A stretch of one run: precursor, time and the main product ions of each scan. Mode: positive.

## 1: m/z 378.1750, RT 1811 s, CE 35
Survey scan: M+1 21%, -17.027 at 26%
137.085 = 106
180.951 = 266
216.157 = 65
217.049 = 105
275.969 = 46
277.204 = 46
303.015 = 58
307.096 = 55
311.718 = 51
318.205 = 64
347.966 = 43
359.862 = 134
360.789 = 999
369.183 = 50

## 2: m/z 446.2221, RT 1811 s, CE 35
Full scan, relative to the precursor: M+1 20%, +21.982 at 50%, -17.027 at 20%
166.184 = 84
268.280 = 117
269.221 = 707
286.183 = 109
300.972 = 91
311.106 = 44
315.723 = 48
350.310 = 59
373.216 = 96
378.703 = 55
395.224 = 44
404.103 = 49
420.748 = 88
430.049 = 314
430.964 = 999
439.237 = 60

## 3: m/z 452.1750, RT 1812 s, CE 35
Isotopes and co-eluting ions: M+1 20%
291.219 = 999
319.108 = 67
320.271 = 156

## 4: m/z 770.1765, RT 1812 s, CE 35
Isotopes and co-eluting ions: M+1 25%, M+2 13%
566.176 = 132
567.167 = 340
641.154 = 280
642.263 = 999
696.216 = 152
753.224 = 91

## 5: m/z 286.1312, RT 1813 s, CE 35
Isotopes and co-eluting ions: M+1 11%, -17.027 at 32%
121.995 = 999
124.063 = 93
165.057 = 97
182.114 = 93
187.083 = 68
197.223 = 70
205.176 = 57
226.162 = 60
241.868 = 118
251.025 = 165
254.014 = 156
256.134 = 123
258.134 = 139
267.149 = 81
268.189 = 850
268.993 = 318
271.104 = 106
277.114 = 64

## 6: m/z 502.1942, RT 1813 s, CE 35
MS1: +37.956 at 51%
340.118 = 999
484.272 = 42

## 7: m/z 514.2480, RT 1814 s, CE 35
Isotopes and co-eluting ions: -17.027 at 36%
205.979 = 373
220.185 = 140
231.046 = 98
259.129 = 170
265.934 = 107
332.316 = 108
333.216 = 95
352.052 = 241
365.335 = 89
367.684 = 143
380.196 = 119
381.997 = 299
393.153 = 437
411.135 = 313
468.398 = 100
480.334 = 175
482.228 = 162
496.258 = 999

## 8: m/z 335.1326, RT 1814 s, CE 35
126.979 = 48
137.036 = 785
138.025 = 134
155.005 = 145
168.171 = 46
172.938 = 999
191.033 = 65
245.166 = 53
249.117 = 42
261.187 = 46
262.019 = 84
271.137 = 47
289.097 = 48
292.199 = 46
298.348 = 73
299.093 = 119
316.167 = 261
317.143 = 822

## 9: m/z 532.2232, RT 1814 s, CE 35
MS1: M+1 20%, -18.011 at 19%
172.947 = 100
206.091 = 96
217.015 = 99
281.040 = 148
299.181 = 491
317.242 = 229
335.140 = 606
352.279 = 208
352.905 = 999
360.078 = 89
366.954 = 118
370.097 = 147
387.218 = 128
399.268 = 137
414.167 = 187
477.748 = 105
488.233 = 474
514.372 = 644

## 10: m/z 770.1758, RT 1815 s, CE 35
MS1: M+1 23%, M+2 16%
554.267 = 53
566.111 = 355
641.158 = 999
695.081 = 164
752.156 = 80

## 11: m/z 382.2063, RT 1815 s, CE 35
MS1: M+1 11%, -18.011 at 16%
121.095 = 60
166.961 = 251
184.933 = 60
195.007 = 85
200.922 = 64
203.257 = 108
220.137 = 999
274.183 = 173
292.981 = 63
311.178 = 109
316.911 = 151
321.935 = 163
328.356 = 124
346.384 = 446
347.259 = 124
359.279 = 84
364.256 = 910
365.215 = 81

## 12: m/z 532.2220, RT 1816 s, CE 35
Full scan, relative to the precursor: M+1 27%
189.164 = 53
232.969 = 49
253.189 = 53
281.253 = 50
298.946 = 300
316.778 = 280
323.034 = 44
334.873 = 999
352.906 = 967
370.210 = 204
379.997 = 49
413.941 = 190
459.459 = 134
488.374 = 239
496.329 = 205
496.961 = 53
513.652 = 197
514.276 = 461

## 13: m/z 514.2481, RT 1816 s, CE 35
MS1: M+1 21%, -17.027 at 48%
206.158 = 209
231.169 = 102
259.278 = 144
270.715 = 132
352.151 = 155
368.150 = 124
380.066 = 122
381.983 = 169
393.181 = 420
394.442 = 130
411.289 = 337
433.880 = 93
470.036 = 111
478.140 = 221
480.434 = 135
496.204 = 999
503.245 = 178
505.192 = 186

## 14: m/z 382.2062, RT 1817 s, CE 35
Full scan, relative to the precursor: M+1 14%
121.156 = 67
149.033 = 128
166.957 = 579
171.167 = 53
185.022 = 66
220.151 = 443
240.257 = 54
248.237 = 131
292.926 = 72
311.170 = 66
328.396 = 205
336.073 = 170
337.350 = 80
338.320 = 64
346.313 = 378
347.127 = 152
360.208 = 73
364.304 = 999

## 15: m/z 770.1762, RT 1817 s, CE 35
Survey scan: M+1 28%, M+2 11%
554.227 = 55
566.167 = 343
641.174 = 999
695.244 = 181
752.203 = 102

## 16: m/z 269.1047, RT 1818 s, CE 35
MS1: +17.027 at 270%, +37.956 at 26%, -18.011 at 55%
94.953 = 105
97.069 = 157
99.112 = 75
162.925 = 115
165.030 = 94
182.198 = 183
207.030 = 409
209.057 = 372
222.164 = 113
223.079 = 736
223.952 = 88
225.175 = 175
226.966 = 149
227.930 = 143
233.147 = 224
239.285 = 89
240.975 = 291
251.049 = 999

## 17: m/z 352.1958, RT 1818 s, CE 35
144.974 = 208
155.116 = 815
173.013 = 70
188.996 = 132
190.215 = 96
218.214 = 83
226.906 = 122
244.005 = 59
246.288 = 78
249.759 = 65
257.026 = 59
309.930 = 65
316.088 = 472
324.658 = 101
334.252 = 999
337.823 = 86
342.381 = 62
343.092 = 160

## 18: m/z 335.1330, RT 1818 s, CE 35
127.134 = 53
137.087 = 204
138.007 = 98
155.008 = 253
172.883 = 999
190.903 = 155
261.299 = 71
262.130 = 69
263.043 = 45
281.145 = 47
286.924 = 63
289.061 = 80
292.097 = 55
299.136 = 160
307.111 = 61
316.116 = 188
317.230 = 572
325.992 = 42

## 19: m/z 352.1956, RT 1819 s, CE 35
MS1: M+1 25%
130.962 = 57
145.068 = 229
155.052 = 999
169.948 = 75
190.045 = 213
254.061 = 69
262.248 = 105
270.088 = 121
283.055 = 73
286.055 = 60
293.128 = 65
306.718 = 158
309.133 = 98
314.964 = 163
316.172 = 85
334.239 = 952
335.089 = 353
343.254 = 84

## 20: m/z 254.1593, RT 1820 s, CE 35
208.135 = 148
209.062 = 999
210.114 = 41
236.017 = 71

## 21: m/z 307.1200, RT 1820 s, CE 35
130.037 = 181
131.968 = 143
134.091 = 92
145.010 = 369
157.021 = 133
163.155 = 78
175.078 = 79
205.108 = 184
229.194 = 92
233.200 = 123
243.026 = 136
247.112 = 441
261.018 = 384
263.232 = 229
270.999 = 118
277.112 = 92
289.210 = 999
290.078 = 143

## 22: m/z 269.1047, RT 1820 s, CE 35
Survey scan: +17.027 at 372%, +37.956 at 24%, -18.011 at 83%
97.011 = 164
111.047 = 95
120.918 = 94
167.055 = 187
170.041 = 84
174.102 = 159
181.077 = 107
181.898 = 317
184.036 = 99
194.104 = 167
206.950 = 165
212.198 = 139
223.064 = 233
232.961 = 300
241.108 = 313
251.223 = 999
252.150 = 247
260.103 = 490

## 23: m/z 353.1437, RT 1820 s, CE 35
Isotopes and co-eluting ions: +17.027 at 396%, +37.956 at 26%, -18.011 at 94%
149.113 = 43
184.017 = 41
191.109 = 174
218.941 = 82
221.161 = 95
248.909 = 97
279.259 = 48
283.315 = 67
292.301 = 46
304.876 = 78
307.061 = 512
309.138 = 48
324.934 = 129
335.141 = 999
336.179 = 241
343.934 = 47

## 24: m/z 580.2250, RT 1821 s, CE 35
216.094 = 103
239.205 = 999
269.188 = 119
299.095 = 114
331.877 = 73
376.264 = 72
401.038 = 130
418.182 = 157
422.092 = 72
432.169 = 134
460.282 = 153
498.069 = 79
498.907 = 74
526.491 = 158
544.635 = 220
545.311 = 146
561.964 = 315
562.902 = 298

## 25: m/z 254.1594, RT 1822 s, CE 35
209.027 = 999
210.124 = 43
235.971 = 98

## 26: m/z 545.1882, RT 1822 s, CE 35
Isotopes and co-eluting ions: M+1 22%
189.045 = 614
216.001 = 175
241.263 = 164
319.286 = 626
330.071 = 277
339.271 = 141
365.077 = 279
369.050 = 424
383.311 = 169
404.971 = 280
411.814 = 286
412.897 = 201
470.518 = 299
500.264 = 161
526.488 = 999
527.217 = 901
528.020 = 163
536.708 = 150

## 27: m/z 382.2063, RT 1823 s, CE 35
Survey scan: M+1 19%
113.905 = 80
167.105 = 238
168.002 = 244
185.131 = 223
195.950 = 72
198.073 = 67
203.091 = 102
251.942 = 341
312.260 = 164
318.971 = 95
322.211 = 94
323.866 = 84
328.672 = 88
337.361 = 156
353.383 = 143
354.983 = 111
365.247 = 999
374.323 = 174

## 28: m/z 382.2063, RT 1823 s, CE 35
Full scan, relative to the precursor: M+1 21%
121.998 = 81
131.994 = 87
166.919 = 148
168.198 = 261
221.060 = 95
252.099 = 999
263.215 = 111
294.339 = 148
312.105 = 102
313.202 = 89
328.340 = 134
330.117 = 73
339.209 = 206
345.945 = 93
347.202 = 289
351.120 = 176
365.222 = 640
373.960 = 224

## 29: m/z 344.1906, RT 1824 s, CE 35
164.972 = 999
326.000 = 59
326.830 = 309

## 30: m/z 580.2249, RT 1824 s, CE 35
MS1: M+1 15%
239.170 = 999
347.401 = 73
397.454 = 59
398.742 = 62
399.780 = 44
400.907 = 141
409.133 = 107
414.121 = 41
418.216 = 81
448.289 = 180
451.174 = 112
489.079 = 92
534.738 = 53
535.811 = 127
544.211 = 388
545.019 = 172
562.327 = 279
563.068 = 56

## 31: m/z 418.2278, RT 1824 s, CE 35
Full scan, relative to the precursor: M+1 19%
239.138 = 999
400.734 = 136

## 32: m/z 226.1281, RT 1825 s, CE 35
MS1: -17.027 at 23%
149.036 = 75
150.097 = 40
208.190 = 226
209.012 = 999

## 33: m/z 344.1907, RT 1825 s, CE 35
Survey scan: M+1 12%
165.052 = 999
326.727 = 359

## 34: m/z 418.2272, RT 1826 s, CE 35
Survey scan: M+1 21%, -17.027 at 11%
239.059 = 999
400.877 = 114

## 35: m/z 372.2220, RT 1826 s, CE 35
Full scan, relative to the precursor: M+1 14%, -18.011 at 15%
165.056 = 999

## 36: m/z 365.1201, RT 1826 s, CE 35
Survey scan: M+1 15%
185.003 = 62
201.973 = 89
203.015 = 77
266.107 = 44
300.091 = 53
319.234 = 91
321.205 = 70
329.312 = 50
347.172 = 999

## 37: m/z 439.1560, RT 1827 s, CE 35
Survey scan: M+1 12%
145.026 = 172
189.146 = 63
197.063 = 63
266.166 = 118
275.142 = 256
276.145 = 139
277.149 = 999
317.150 = 65
334.969 = 131
345.156 = 92
370.116 = 64
371.419 = 66
377.794 = 93
378.667 = 196
386.153 = 114
395.257 = 279
420.361 = 417
421.224 = 654

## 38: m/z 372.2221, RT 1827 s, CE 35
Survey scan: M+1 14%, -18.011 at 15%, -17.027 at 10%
165.010 = 999

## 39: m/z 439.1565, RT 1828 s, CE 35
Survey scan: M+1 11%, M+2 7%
256.989 = 155
275.216 = 132
276.125 = 188
277.147 = 999
278.198 = 145
307.265 = 132
310.343 = 90
317.198 = 94
319.175 = 144
321.177 = 89
344.774 = 107
374.310 = 242
377.650 = 120
378.324 = 83
384.995 = 94
420.229 = 517
421.204 = 650
422.153 = 156

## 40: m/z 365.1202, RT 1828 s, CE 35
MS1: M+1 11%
184.991 = 61
201.136 = 50
202.017 = 138
203.084 = 170
208.240 = 53
246.982 = 168
298.950 = 96
319.148 = 276
321.220 = 58
328.393 = 53
347.208 = 999
356.321 = 64

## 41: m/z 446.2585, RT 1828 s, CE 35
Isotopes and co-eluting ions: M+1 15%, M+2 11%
239.106 = 999

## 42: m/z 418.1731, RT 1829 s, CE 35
239.114 = 999
400.948 = 93

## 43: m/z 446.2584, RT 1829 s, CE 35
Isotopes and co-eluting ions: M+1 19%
239.201 = 999

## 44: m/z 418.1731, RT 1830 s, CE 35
239.124 = 999
400.819 = 104

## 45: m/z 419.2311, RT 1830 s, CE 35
239.088 = 622
240.195 = 999
401.165 = 84
402.015 = 218

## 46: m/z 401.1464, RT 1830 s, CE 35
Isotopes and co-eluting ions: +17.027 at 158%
217.035 = 153
221.095 = 252
230.867 = 140
235.939 = 212
239.014 = 658
285.157 = 137
289.085 = 533
302.179 = 322
310.724 = 206
313.128 = 289
340.922 = 338
341.860 = 370
354.433 = 377
355.117 = 144
371.067 = 137
383.257 = 999
386.020 = 215
392.110 = 150

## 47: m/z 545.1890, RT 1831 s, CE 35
189.088 = 581
215.127 = 611
319.250 = 519
330.290 = 597
367.376 = 309
369.356 = 999
407.805 = 294
425.890 = 519
438.204 = 358
455.007 = 424
494.012 = 344
499.904 = 578
501.074 = 372
526.041 = 416
526.923 = 966
527.574 = 302
535.994 = 446
536.755 = 707

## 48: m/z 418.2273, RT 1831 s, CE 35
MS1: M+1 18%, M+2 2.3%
239.181 = 904
240.171 = 999
401.105 = 65
401.919 = 159

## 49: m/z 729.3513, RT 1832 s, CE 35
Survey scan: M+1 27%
292.063 = 165
307.256 = 134
311.057 = 353
326.330 = 405
335.022 = 253
346.995 = 446
363.895 = 129
365.087 = 999
419.035 = 381
434.857 = 222
463.654 = 136
549.231 = 351
566.900 = 428
580.961 = 128
610.720 = 276
692.941 = 154
710.734 = 352
711.376 = 487

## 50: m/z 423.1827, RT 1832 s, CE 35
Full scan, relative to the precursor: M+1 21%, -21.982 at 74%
261.128 = 999

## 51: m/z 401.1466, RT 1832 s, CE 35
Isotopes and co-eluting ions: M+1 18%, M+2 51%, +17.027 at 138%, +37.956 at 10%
210.776 = 699
232.780 = 370
239.147 = 492
265.210 = 484
268.007 = 494
283.350 = 223
300.245 = 362
301.240 = 389
339.108 = 712
340.679 = 265
341.903 = 350
353.088 = 374
354.018 = 295
355.169 = 308
357.317 = 999
364.992 = 329
383.054 = 565
384.230 = 332

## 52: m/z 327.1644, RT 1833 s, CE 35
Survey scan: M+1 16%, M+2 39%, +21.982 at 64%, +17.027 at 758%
129.935 = 184
152.976 = 132
164.934 = 127
174.874 = 311
215.077 = 749
229.230 = 184
233.089 = 329
250.971 = 999
262.116 = 121
265.097 = 116
269.251 = 221
270.257 = 266
271.277 = 98
281.169 = 241
283.071 = 117
291.027 = 105
309.224 = 859
310.144 = 111

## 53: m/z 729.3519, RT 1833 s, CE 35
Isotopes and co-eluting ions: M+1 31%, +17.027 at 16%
216.866 = 355
261.965 = 274
279.189 = 204
347.286 = 999
365.015 = 924
377.310 = 200
378.925 = 261
398.000 = 358
419.146 = 753
504.874 = 355
567.165 = 284
580.180 = 208
657.277 = 411
685.454 = 426
693.268 = 201
703.348 = 205
710.746 = 371
711.467 = 444

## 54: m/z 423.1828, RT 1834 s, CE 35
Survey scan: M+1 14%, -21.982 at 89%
261.086 = 999

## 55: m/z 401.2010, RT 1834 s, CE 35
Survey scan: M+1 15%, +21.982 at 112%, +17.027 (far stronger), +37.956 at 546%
210.849 = 560
220.200 = 221
221.280 = 207
239.031 = 492
254.132 = 295
280.021 = 266
291.126 = 221
302.162 = 251
338.187 = 182
341.112 = 365
343.327 = 450
353.198 = 158
354.194 = 437
365.065 = 824
365.989 = 201
371.379 = 696
383.058 = 999
392.995 = 229

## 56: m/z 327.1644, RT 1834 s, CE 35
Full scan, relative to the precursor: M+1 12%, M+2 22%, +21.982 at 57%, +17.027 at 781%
174.810 = 229
214.991 = 271
216.225 = 164
229.145 = 265
233.128 = 329
250.979 = 542
257.163 = 82
267.115 = 82
268.133 = 108
269.062 = 169
270.258 = 600
271.187 = 147
281.191 = 106
284.320 = 109
298.687 = 194
299.324 = 105
309.109 = 999
310.270 = 119

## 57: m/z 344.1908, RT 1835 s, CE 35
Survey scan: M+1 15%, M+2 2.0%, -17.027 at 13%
102.901 = 55
164.995 = 759
166.026 = 999
183.084 = 70
241.966 = 50
250.122 = 42
257.197 = 58
281.289 = 76
285.327 = 58
287.308 = 89
299.154 = 76
309.133 = 226
327.135 = 731
327.864 = 358
329.074 = 42

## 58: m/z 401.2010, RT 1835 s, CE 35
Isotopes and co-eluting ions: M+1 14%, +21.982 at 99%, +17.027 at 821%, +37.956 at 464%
169.103 = 245
224.904 = 234
239.251 = 482
269.006 = 297
272.091 = 227
279.894 = 410
287.887 = 315
320.193 = 823
334.697 = 396
335.974 = 999
339.232 = 934
341.049 = 227
365.305 = 180
371.453 = 181
382.814 = 411
383.464 = 395
385.955 = 412
392.455 = 489

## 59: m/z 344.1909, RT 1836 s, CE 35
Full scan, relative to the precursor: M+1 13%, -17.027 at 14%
165.056 = 728
166.069 = 999
169.024 = 48
183.036 = 105
202.879 = 86
230.988 = 130
256.065 = 61
279.089 = 53
299.018 = 122
302.278 = 59
309.142 = 114
327.271 = 918
328.130 = 151
335.710 = 153

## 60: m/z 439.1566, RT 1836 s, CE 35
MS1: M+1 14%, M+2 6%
155.073 = 92
259.172 = 102
260.782 = 144
277.194 = 757
278.210 = 872
302.194 = 106
308.101 = 140
318.144 = 192
320.060 = 201
324.278 = 122
374.029 = 145
386.270 = 133
394.346 = 539
410.000 = 94
419.240 = 156
422.247 = 999
431.443 = 493
433.454 = 138

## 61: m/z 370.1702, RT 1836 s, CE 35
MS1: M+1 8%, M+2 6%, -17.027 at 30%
136.010 = 246
148.128 = 206
171.986 = 159
189.965 = 112
203.874 = 109
290.145 = 151
298.955 = 260
310.177 = 161
311.360 = 112
324.180 = 453
334.086 = 121
335.078 = 160
341.987 = 141
343.097 = 212
352.037 = 570
352.840 = 999
360.760 = 414
363.060 = 392

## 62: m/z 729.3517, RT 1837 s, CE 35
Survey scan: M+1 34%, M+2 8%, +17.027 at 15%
318.190 = 123
348.207 = 299
349.089 = 278
365.190 = 239
366.102 = 999
380.154 = 144
388.357 = 185
405.413 = 177
407.317 = 276
419.060 = 190
463.328 = 197
506.512 = 273
519.041 = 130
568.779 = 149
610.279 = 183
626.149 = 239
676.381 = 123
680.141 = 130

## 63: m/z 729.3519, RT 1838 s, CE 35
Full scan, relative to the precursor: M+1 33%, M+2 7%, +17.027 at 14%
218.029 = 265
316.058 = 202
321.052 = 124
330.161 = 126
348.180 = 119
348.840 = 574
360.032 = 149
364.711 = 123
366.083 = 999
398.092 = 138
465.288 = 137
466.256 = 228
508.148 = 240
532.265 = 197
568.261 = 252
601.194 = 146
640.647 = 177
712.185 = 292

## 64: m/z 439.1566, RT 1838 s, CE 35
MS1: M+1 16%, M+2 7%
139.014 = 109
147.108 = 116
244.183 = 101
261.139 = 115
277.100 = 807
278.110 = 999
301.097 = 120
307.115 = 100
320.099 = 139
337.171 = 114
355.794 = 181
394.210 = 353
395.396 = 143
396.473 = 122
422.357 = 769
423.384 = 105
425.381 = 115
430.813 = 585

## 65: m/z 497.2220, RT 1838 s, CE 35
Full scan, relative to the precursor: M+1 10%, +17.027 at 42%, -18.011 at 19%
283.269 = 40
319.917 = 43
335.148 = 99
346.961 = 63
365.069 = 75
376.134 = 58
413.790 = 49
461.118 = 109
479.177 = 999

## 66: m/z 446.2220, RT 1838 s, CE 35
239.083 = 999

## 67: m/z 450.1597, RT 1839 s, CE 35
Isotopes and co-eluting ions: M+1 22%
240.260 = 443
241.004 = 342
245.971 = 263
252.790 = 228
259.133 = 695
271.240 = 228
288.013 = 833
294.179 = 314
295.132 = 561
300.946 = 770
303.071 = 275
312.026 = 442
317.326 = 394
318.083 = 360
319.182 = 436
404.000 = 999
432.106 = 698
432.965 = 580

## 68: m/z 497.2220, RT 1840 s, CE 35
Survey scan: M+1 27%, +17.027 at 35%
255.977 = 49
281.091 = 62
297.038 = 161
317.261 = 103
328.700 = 50
333.406 = 42
335.273 = 189
368.385 = 74
378.836 = 54
407.499 = 45
415.483 = 42
435.343 = 69
437.310 = 76
440.348 = 104
461.200 = 392
462.384 = 66
479.186 = 999
480.164 = 162

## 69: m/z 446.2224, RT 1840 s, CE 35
239.179 = 999

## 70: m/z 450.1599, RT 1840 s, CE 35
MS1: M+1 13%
133.016 = 161
139.086 = 248
149.849 = 310
240.877 = 277
258.876 = 699
271.261 = 154
288.080 = 460
295.367 = 345
300.957 = 999
303.281 = 270
312.186 = 437
317.133 = 182
318.042 = 475
319.072 = 957
321.167 = 254
404.278 = 460
420.173 = 177
432.353 = 813

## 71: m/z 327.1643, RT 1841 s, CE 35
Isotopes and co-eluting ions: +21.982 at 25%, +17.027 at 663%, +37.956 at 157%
149.056 = 287
167.944 = 194
185.144 = 97
199.230 = 136
223.215 = 267
225.075 = 150
229.274 = 246
230.238 = 182
234.048 = 69
243.060 = 144
251.869 = 85
269.120 = 257
271.254 = 86
276.286 = 251
282.171 = 360
310.110 = 999
311.293 = 453
312.990 = 83

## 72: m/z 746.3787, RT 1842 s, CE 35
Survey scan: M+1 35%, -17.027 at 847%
260.917 = 999
287.111 = 68
371.160 = 71
406.688 = 138
414.939 = 145
416.874 = 41
562.986 = 90
584.338 = 102
674.592 = 88
709.977 = 105
710.659 = 45
738.009 = 49

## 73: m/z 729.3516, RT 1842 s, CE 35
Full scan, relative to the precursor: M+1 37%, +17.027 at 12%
350.137 = 176
366.022 = 394
366.962 = 532
419.250 = 195
420.154 = 351
421.272 = 488
428.326 = 203
448.858 = 204
467.085 = 297
489.068 = 224
491.257 = 176
519.233 = 342
569.167 = 999
593.022 = 404
611.047 = 360
653.101 = 193
708.816 = 383
713.201 = 365

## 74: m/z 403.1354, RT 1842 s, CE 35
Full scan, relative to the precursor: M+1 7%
200.775 = 417
227.173 = 299
239.830 = 275
240.961 = 561
250.855 = 319
257.120 = 230
265.096 = 459
283.152 = 865
288.809 = 246
301.173 = 547
312.931 = 230
343.058 = 463
349.364 = 288
357.281 = 245
359.101 = 251
375.128 = 261
385.089 = 999
387.241 = 633

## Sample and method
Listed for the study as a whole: Petroselinum crispum, blank sample
MS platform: LTQ-FT (Thermo Fisher Scientific)
Sample: tissue: shoot; organism: Petroselinum crispum; treatment: greenhouse grown
Study: LC-MS analysis of parsley
